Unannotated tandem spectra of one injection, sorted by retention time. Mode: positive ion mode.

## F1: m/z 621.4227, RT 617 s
<mz_array>185.1587 183.1622 147.1858 74.0971</mz_array>
<intensity_array>14 49 8 100</intensity_array>

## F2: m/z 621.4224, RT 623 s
<mz_array>303.3357 185.1596 183.1623 147.1855 74.0970 57.0707</mz_array>
<intensity_array>3 11 43 10 100 3</intensity_array>

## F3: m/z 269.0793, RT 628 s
<mz_array>269.0790 227.1426 217.8237 213.1270 171.0803 142.9386 80.9484 69.0704</mz_array>
<intensity_array>41 14 7 25 12 100 3 3</intensity_array>

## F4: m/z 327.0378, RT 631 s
<mz_array>269.0793 219.1427 142.9386 95.0162 80.9484</mz_array>
<intensity_array>74 4 39 9 100</intensity_array>

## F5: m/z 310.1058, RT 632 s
<mz_array>310.1034 303.3387 269.0791 142.9385</mz_array>
<intensity_array>5 5 99 100</intensity_array>

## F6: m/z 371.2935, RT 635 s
<mz_array>285.0097 91.0579 74.0970 73.0474 57.0706</mz_array>
<intensity_array>15 24 100 13 7</intensity_array>

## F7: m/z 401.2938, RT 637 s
<mz_array>345.0472 303.3373 217.0249 183.1623 147.1859 96.9222 74.0970</mz_array>
<intensity_array>9 4 17 12 4 3 100</intensity_array>

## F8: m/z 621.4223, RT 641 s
<mz_array>185.1595 183.1623 147.1854 74.0970</mz_array>
<intensity_array>11 44 9 100</intensity_array>

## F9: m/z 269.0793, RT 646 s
<mz_array>269.0787 178.0554 142.9386 80.9481</mz_array>
<intensity_array>36 3 100 3</intensity_array>

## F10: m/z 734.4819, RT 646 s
<mz_array>303.3396 185.1590 183.1623 147.1857 75.1002 74.0970</mz_array>
<intensity_array>3 44 46 11 3 100</intensity_array>

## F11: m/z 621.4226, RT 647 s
<mz_array>217.7825 185.1593 183.1624 147.1856 74.0970</mz_array>
<intensity_array>6 11 50 10 100</intensity_array>

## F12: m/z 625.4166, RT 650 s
<mz_array>362.2287 342.2667 303.3279 218.1460 218.1195 185.1593 184.1654 183.1620 147.1856 74.0970</mz_array>
<intensity_array>4 4 4 5 8 37 3 24 8 100</intensity_array>

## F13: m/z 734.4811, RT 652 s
<mz_array>218.8399 185.1593 184.1663 183.1623 147.1857 74.0970</mz_array>
<intensity_array>3 47 4 49 13 100</intensity_array>

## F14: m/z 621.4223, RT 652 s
<mz_array>358.2358 340.2705 340.2255 322.2576 185.1595 183.1623 147.1856 74.0970</mz_array>
<intensity_array>16 8 3 4 14 54 10 100</intensity_array>

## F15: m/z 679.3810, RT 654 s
<mz_array>352.1845 350.1879 243.1171 241.1224 207.1415 205.1443 185.1601 183.1626 147.1856 134.0522 132.0552 96.0788 74.0970</mz_array>
<intensity_array>7 6 7 12 3 14 4 18 3 16 87 8 100</intensity_array>

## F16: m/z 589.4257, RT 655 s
<mz_array>589.4294 303.3303 74.0970 57.0707</mz_array>
<intensity_array>24 4 100 3</intensity_array>

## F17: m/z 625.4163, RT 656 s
<mz_array>185.1593 183.1623 147.1856 75.1003 74.0970</mz_array>
<intensity_array>35 28 9 4 100</intensity_array>

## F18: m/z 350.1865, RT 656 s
<mz_array>239.1578 174.9340 132.0552 117.0190 115.9601 96.0787 80.9482 74.0970 57.0705</mz_array>
<intensity_array>3 3 59 3 3 15 4 100 3</intensity_array>

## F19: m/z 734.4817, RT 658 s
<mz_array>294.2243 185.1594 184.1654 183.1623 147.1857 74.0970</mz_array>
<intensity_array>4 62 3 56 17 100</intensity_array>

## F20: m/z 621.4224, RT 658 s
<mz_array>185.1593 183.1623 147.1856 74.0970</mz_array>
<intensity_array>12 51 8 100</intensity_array>

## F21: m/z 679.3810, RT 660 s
<mz_array>352.1828 350.1863 303.3322 243.1173 241.1198 205.1433 185.1599 183.1617 134.0521 132.0551 74.0970 57.0705</mz_array>
<intensity_array>4 5 6 5 8 10 4 12 11 67 100 5</intensity_array>

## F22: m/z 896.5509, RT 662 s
<mz_array>813.3319 405.2891 403.2895 401.2905 294.2249 185.1592 183.1621 147.1863 81.9756 75.1001 74.0971</mz_array>
<intensity_array>6 7 22 7 7 34 65 11 5 9 100</intensity_array>

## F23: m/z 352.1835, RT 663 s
<mz_array>219.1308 134.0524 132.0552 124.0167 96.0784 80.9481 74.0971 58.0658</mz_array>
<intensity_array>16 20 45 4 13 6 100 60</intensity_array>

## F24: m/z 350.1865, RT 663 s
<mz_array>303.3175 217.0238 139.0380 132.0551 96.0788 82.9452 80.9484 74.0970</mz_array>
<intensity_array>5 35 3 63 18 4 9 100</intensity_array>

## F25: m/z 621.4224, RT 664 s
<mz_array>185.1593 183.1622 147.1856 74.0970</mz_array>
<intensity_array>12 47 11 100</intensity_array>

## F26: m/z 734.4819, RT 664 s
<mz_array>294.2237 185.1593 184.1655 183.1623 147.1853 74.0970</mz_array>
<intensity_array>4 47 4 49 14 100</intensity_array>

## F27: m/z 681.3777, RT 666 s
<mz_array>641.5927 352.1848 303.3188 243.1181 241.1209 217.8030 217.7780 207.1418 205.1435 185.1591 184.0327 183.1616 147.1849 134.0521 132.0551 96.0787 75.1001 74.0970</mz_array>
<intensity_array>4 9 6 9 6 22 6 6 12 5 3 8 4 30 60 6 4 100</intensity_array>

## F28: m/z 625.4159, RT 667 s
<mz_array>303.3170 217.2541 185.1594 183.1627 147.1853 75.1002 74.0970</mz_array>
<intensity_array>4 16 34 25 9 4 100</intensity_array>

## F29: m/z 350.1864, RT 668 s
<mz_array>303.3230 151.0949 149.9955 132.0553 109.0443 96.0786 80.9484 74.0971 57.0703</mz_array>
<intensity_array>8 4 4 63 4 14 6 100 4</intensity_array>

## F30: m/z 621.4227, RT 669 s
<mz_array>185.1591 183.1623 147.1855 74.0970</mz_array>
<intensity_array>12 46 10 100</intensity_array>

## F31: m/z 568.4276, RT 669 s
<mz_array>303.3206 217.0281 205.1436 183.1629 132.0552 89.0602 74.0970 57.0705</mz_array>
<intensity_array>4 18 4 3 31 5 100 6</intensity_array>

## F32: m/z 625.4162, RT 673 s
<mz_array>593.1385 303.3386 185.1593 183.1625 147.1852 74.0970</mz_array>
<intensity_array>3 3 31 22 9 100</intensity_array>

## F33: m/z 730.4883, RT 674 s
<mz_array>403.2898 401.2894 294.2256 292.2272 217.9616 217.9358 185.1593 183.1622 147.1857 74.0970</mz_array>
<intensity_array>4 3 3 5 7 3 19 93 15 100</intensity_array>

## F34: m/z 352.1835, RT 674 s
<mz_array>346.0002 220.2577 134.0519 132.0549 96.0786 80.9483 74.0970</mz_array>
<intensity_array>5 13 20 42 18 15 100</intensity_array>

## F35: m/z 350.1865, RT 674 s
<mz_array>297.3280 171.1783 132.0552 125.0546 96.0784 80.9481 80.8933 74.0970</mz_array>
<intensity_array>4 4 67 4 13 13 3 100</intensity_array>

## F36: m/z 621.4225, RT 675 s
<mz_array>218.8665 185.1591 183.1622 147.1857 74.0970</mz_array>
<intensity_array>5 11 59 10 100</intensity_array>

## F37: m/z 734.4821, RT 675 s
<mz_array>703.8215 367.0941 217.9128 188.9468 185.1593 183.1621 147.1855 75.1006 74.0970</mz_array>
<intensity_array>4 4 26 4 44 39 10 3 100</intensity_array>

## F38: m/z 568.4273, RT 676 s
<mz_array>303.3157 132.0548 74.0970 57.0707</mz_array>
<intensity_array>3 20 100 5</intensity_array>

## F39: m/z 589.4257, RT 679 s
<mz_array>589.4285 429.2528 303.3264 275.0415 74.0970</mz_array>
<intensity_array>10 6 8 7 100</intensity_array>

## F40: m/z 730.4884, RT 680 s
<mz_array>685.1223 303.3398 217.7721 185.1586 183.1621 147.1855 123.0687 83.9853 74.0970</mz_array>
<intensity_array>4 4 31 16 89 12 3 4 100</intensity_array>

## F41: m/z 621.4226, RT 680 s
<mz_array>555.4874 219.1078 185.1593 183.1624 176.9057 147.1858 141.1806 108.0535 74.0971</mz_array>
<intensity_array>3 16 12 57 3 8 4 3 100</intensity_array>

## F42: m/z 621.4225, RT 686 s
<mz_array>198.0452 185.1607 183.1620 147.1857 74.0970</mz_array>
<intensity_array>6 8 44 9 100</intensity_array>

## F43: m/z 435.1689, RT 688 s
<mz_array>303.3456 223.8723 161.0157 82.9450 74.0971 57.0707</mz_array>
<intensity_array>8 6 5 6 100 10</intensity_array>

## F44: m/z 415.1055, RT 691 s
<mz_array>365.9783 357.1468 303.3403 84.9563 80.9486 74.0968</mz_array>
<intensity_array>5 100 5 5 32 11</intensity_array>

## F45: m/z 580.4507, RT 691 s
<mz_array>515.7429 415.6756 367.8811 217.8402 217.8148 74.0970 64.8905 57.0706</mz_array>
<intensity_array>6 6 5 10 31 100 4 8</intensity_array>

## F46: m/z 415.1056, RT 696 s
<mz_array>398.1732 387.7272 357.1470 303.3294 218.1207 218.0947 82.9453 80.9484 74.0969</mz_array>
<intensity_array>7 3 100 5 5 17 5 26 4</intensity_array>

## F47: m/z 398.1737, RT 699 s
<mz_array>357.1468 243.1303 94.9162 80.9482 74.0972</mz_array>
<intensity_array>100 5 6 6 13</intensity_array>

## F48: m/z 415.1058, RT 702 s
<mz_array>398.1684 357.1469 303.3245 90.9772 82.9453 80.9484</mz_array>
<intensity_array>5 100 4 4 4 28</intensity_array>

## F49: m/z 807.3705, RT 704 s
<mz_array>630.9138 573.0844 545.5607 539.9258 357.1486 303.0447 266.7021 74.0970 57.0707</mz_array>
<intensity_array>5 5 5 5 6 4 4 100 17</intensity_array>

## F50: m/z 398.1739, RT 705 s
<mz_array>357.1474 303.3165 260.8972 217.9166 188.0617 80.9486 74.0969 71.9837</mz_array>
<intensity_array>100 10 6 33 6 9 6 6</intensity_array>

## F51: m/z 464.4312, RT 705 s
<mz_array>357.1485 303.3140 205.9760 117.8513 74.0971 57.0707</mz_array>
<intensity_array>18 10 7 6 100 8</intensity_array>

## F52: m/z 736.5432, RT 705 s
<mz_array>607.3865 551.3274 495.2642 439.2041 383.1425 357.1463 303.3370 74.0971 57.0707</mz_array>
<intensity_array>5 6 10 8 4 5 4 100 9</intensity_array>

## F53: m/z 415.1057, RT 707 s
<mz_array>357.1472 303.3222 82.9452 80.9484</mz_array>
<intensity_array>100 7 9 28</intensity_array>

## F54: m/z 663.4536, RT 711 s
<mz_array>663.4610 607.3903 551.3284 495.2661 439.2031 439.1381 383.1408 327.0780 251.0477 129.9874 80.9484 57.0706 55.0284</mz_array>
<intensity_array>3 5 38 100 63 4 53 44 4 4 4 28 4</intensity_array>

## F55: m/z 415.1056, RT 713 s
<mz_array>357.1470 330.8461 303.3391 293.2215 257.2176 233.1439 218.0902 218.0636 90.9769 82.9456 80.9484 74.9974 63.9540</mz_array>
<intensity_array>100 3 4 4 3 3 11 11 4 10 27 3 3</intensity_array>

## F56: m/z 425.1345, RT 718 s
<mz_array>398.1701 357.1468 252.0181 218.0747 196.8057 142.8216 92.0079</mz_array>
<intensity_array>4 100 4 26 3 3 4</intensity_array>

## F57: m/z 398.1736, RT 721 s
<mz_array>398.1725 357.1469 303.3363 295.2871 74.0965 60.9306</mz_array>
<intensity_array>7 100 7 4 7 4</intensity_array>

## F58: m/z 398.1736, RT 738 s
<mz_array>357.1470 309.6719 303.3390 171.8040 161.9538 84.1088 74.0970</mz_array>
<intensity_array>100 4 6 4 3 3 4</intensity_array>

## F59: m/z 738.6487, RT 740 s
<mz_array>738.6483 457.3761 303.3216 217.0831 120.1088 82.0698 57.0503</mz_array>
<intensity_array>100 61 5 24 3 4 2</intensity_array>

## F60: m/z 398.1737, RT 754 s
<mz_array>398.1702 357.1472 303.3284 217.0490 217.0225 126.1581 74.0967</mz_array>
<intensity_array>6 100 8 17 17 4 6</intensity_array>

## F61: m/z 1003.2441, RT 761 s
<mz_array>1003.2428 592.8036 303.3291 201.8690 180.2149 91.0581</mz_array>
<intensity_array>100 4 7 3 3 5</intensity_array>

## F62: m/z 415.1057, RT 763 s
<mz_array>398.1749 357.1471 357.0962 225.2059 90.9767 82.9453 80.9484</mz_array>
<intensity_array>6 100 4 5 4 11 30</intensity_array>

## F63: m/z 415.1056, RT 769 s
<mz_array>357.1470 303.3340 299.9149 218.1021 90.9767 82.9452 80.9485</mz_array>
<intensity_array>100 6 4 15 6 8 28</intensity_array>

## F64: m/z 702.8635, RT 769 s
<mz_array>371.1620 362.9259 321.0764 316.2970 226.9517 158.9643 90.9771 89.0601</mz_array>
<intensity_array>20 7 7 6 100 61 78 7</intensity_array>

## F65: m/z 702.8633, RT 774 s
<mz_array>371.1624 303.3508 303.3167 226.9513 211.7674 180.0238 158.9642 129.9881 90.9771 74.0967</mz_array>
<intensity_array>11 7 12 100 5 5 60 6 81 7</intensity_array>

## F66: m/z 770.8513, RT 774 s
<mz_array>452.2219 438.0796 417.4849 371.1644 362.9245 226.9512 158.9639 125.0730 98.1219 90.9772 74.0973</mz_array>
<intensity_array>7 6 7 11 11 100 53 5 6 52 8</intensity_array>

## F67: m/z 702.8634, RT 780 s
<mz_array>371.1605 362.9225 282.2843 241.7800 226.9514 226.9273 224.1005 158.9646 90.9771 80.9485 57.9448</mz_array>
<intensity_array>12 4 4 4 100 7 8 50 54 5 4</intensity_array>

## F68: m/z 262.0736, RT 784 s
<mz_array>262.0736 234.0791 233.0694 205.0768 123.8799 103.0419</mz_array>
<intensity_array>100 32 3 6 3 4</intensity_array>

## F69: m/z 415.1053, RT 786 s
<mz_array>398.1731 367.9908 357.1469 344.9763 326.9668 303.3220 217.1512 167.0540 114.0736 91.0579 90.9769 82.9453 80.9485 73.0474</mz_array>
<intensity_array>3 6 54 95 6 3 13 3 10 100 3 4 14 55</intensity_array>

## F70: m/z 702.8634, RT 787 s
<mz_array>371.1621 283.2634 226.9512 203.9505 158.9644 129.9879 90.9772 89.0602</mz_array>
<intensity_array>12 4 100 4 58 4 66 4</intensity_array>

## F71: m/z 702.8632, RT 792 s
<mz_array>573.5571 547.8362 507.6561 465.0020 371.1609 362.9272 307.1991 303.3173 226.9514 217.8740 217.8468 158.9639 90.9771 89.0600 80.9482</mz_array>
<intensity_array>4 4 3 3 12 5 4 4 100 13 13 58 69 3 5</intensity_array>

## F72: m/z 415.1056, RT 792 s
<mz_array>403.3856 398.1699 391.4294 357.1468 344.9741 303.3365 235.9342 217.2444 142.8331 94.0153 91.0575 90.9770 82.9452 80.9484 73.0472</mz_array>
<intensity_array>4 5 4 100 6 8 4 30 5 4 7 6 12 25 4</intensity_array>

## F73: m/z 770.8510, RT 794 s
<mz_array>650.5136 523.3773 371.1618 362.9258 303.3295 227.2117 226.9514 226.9273 210.1853 158.9639 155.9631 129.9876 90.9771</mz_array>
<intensity_array>5 6 22 13 6 8 100 7 25 57 5 7 60</intensity_array>

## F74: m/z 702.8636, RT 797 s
<mz_array>596.9835 541.3686 378.6718 371.1611 362.9255 303.3338 226.9516 226.9278 217.8563 158.9643 90.9772 89.0596</mz_array>
<intensity_array>4 3 3 12 4 6 100 7 24 58 70 5</intensity_array>

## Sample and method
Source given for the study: environmental samples
Instrument: Q Exactive
Setting: shipboard incubation experiment
Material: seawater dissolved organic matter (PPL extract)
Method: LC-MS/MS positive mode, Q Exactive
Data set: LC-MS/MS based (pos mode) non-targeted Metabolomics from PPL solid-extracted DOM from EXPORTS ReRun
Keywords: dom, EXPORTS, Marine Metabolomics
